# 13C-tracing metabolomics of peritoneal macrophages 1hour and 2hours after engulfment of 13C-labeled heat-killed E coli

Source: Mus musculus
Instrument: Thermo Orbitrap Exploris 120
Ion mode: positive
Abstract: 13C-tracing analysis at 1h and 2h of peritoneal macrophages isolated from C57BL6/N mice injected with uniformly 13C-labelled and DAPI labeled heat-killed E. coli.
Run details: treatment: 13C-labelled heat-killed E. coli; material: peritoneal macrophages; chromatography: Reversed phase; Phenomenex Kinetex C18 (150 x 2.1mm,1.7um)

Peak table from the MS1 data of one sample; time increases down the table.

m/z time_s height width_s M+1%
90.507 271 6.9e5 5 -
200.972 271 6.1e5 4 -
184.986 271 5.9e5 3 -
161.970 271 8.3e4 26 -
102.034 271 6.8e5 2 -
112.520 272 8.1e4 2 -
131.974 272 8.8e5 2 -
68.994 272 4.8e5 1 -
119.029 272 6.4e4 2 -
181.996 273 1.0e5 3 -
101.012 273 7.7e4 5 -
112.520 273 7.6e4 5 -
81.521 273 8.9e5 6 -
87.004 273 8.2e5 3 -
102.034 273 6.6e5 5 -
148.977 273 2.9e5 5 -
112.018 274 8.5e5 5 -
131.974 274 8.1e5 5 -
68.993 274 4.3e5 3 -
172.956 274 4.1e5 14 -
119.029 274 5.5e4 2 -
109.023 275 3.7e5 14 -
119.086 275 2.2e5 45 -
87.004 275 8.2e5 2 -
143.959 276 7.7e4 4 -
141.114 276 3.1e5 7 -
98.016 276 6.3e4 4 -
181.996 277 8.7e4 2 -
118.528 277 5.7e5 2 -
101.012 277 7.7e4 6 -
70.013 277 2.2e5 14 -
112.520 277 7.1e4 2 -
119.029 277 5.8e4 4 -
88.509 278 6.0e5 3 -
68.993 278 3.9e5 11 -
100.510 278 9.7e5 3 -
156.991 278 1.4e5 18 -
181.996 278 7.8e4 3 -
148.977 279 2.6e5 6 -
98.016 279 5.8e4 2 -
102.034 279 5.2e5 2 -
90.507 280 5.3e5 1 -
131.974 280 6.8e5 3 -
70.013 280 2.8e5 3 -
118.528 281 5.6e5 7 -
82.022 281 6.1e4 1 -
181.996 281 8.2e4 2 22
119.029 281 6.0e4 3 -
97.515 281 8.9e5 1 -
98.016 281 5.4e4 1 -
141.114 283 3.1e5 7 -
100.510 284 8.9e5 3 -
131.974 284 6.3e5 2 -
181.996 284 8.3e4 1 -
200.972 284 5.0e5 22 -
112.520 284 5.7e4 2 -
83.039 284 5.1e4 6 -
143.959 284 7.6e4 2 -
201.972 284 6.2e4 27 -
87.004 285 8.8e5 15 -
97.515 286 8.7e5 4 2
118.528 286 4.5e5 4 -
181.996 287 8.2e4 4 26
98.016 287 6.1e4 1 -
112.520 287 5.8e4 4 -
68.994 288 3.6e5 2 -
143.959 288 7.5e4 4 -
102.034 288 4.8e5 5 -
172.956 288 3.0e5 13 -
101.012 288 5.4e4 4 -
119.086 289 2.2e5 17 -
68.993 289 3.0e5 2 -
115.964 289 1.7e5 4 -
97.515 289 7.7e5 1 -
118.528 289 4.1e5 1 -
97.515 290 8.0e5 1 -
82.537 291 6.2e5 10 -
143.959 291 7.2e4 3 -
141.114 291 3.1e5 5 -
100.510 292 7.4e5 2 -
68.993 292 2.9e5 1 -
181.996 292 7.6e4 7 -
118.528 292 4.1e5 4 -
88.509 292 4.8e5 6 -
90.507 292 4.2e5 2 -
184.986 293 3.9e5 2 -
115.964 294 1.3e5 7 -
158.003 294 3.3e5 2 -
141.114 294 3.0e5 4 -
143.959 295 7.6e4 3 -
184.986 296 3.7e5 4 -
97.515 296 7.8e5 3 -
102.034 296 4.2e5 5 -
141.114 297 2.9e5 2 -
68.993 297 2.6e5 6 -
143.959 297 6.6e4 4 -
223.988 297 4.9e5 2 -
111.021 298 1.0e6 2 -
181.996 298 8.2e4 4 -
100.510 298 7.0e5 2 -
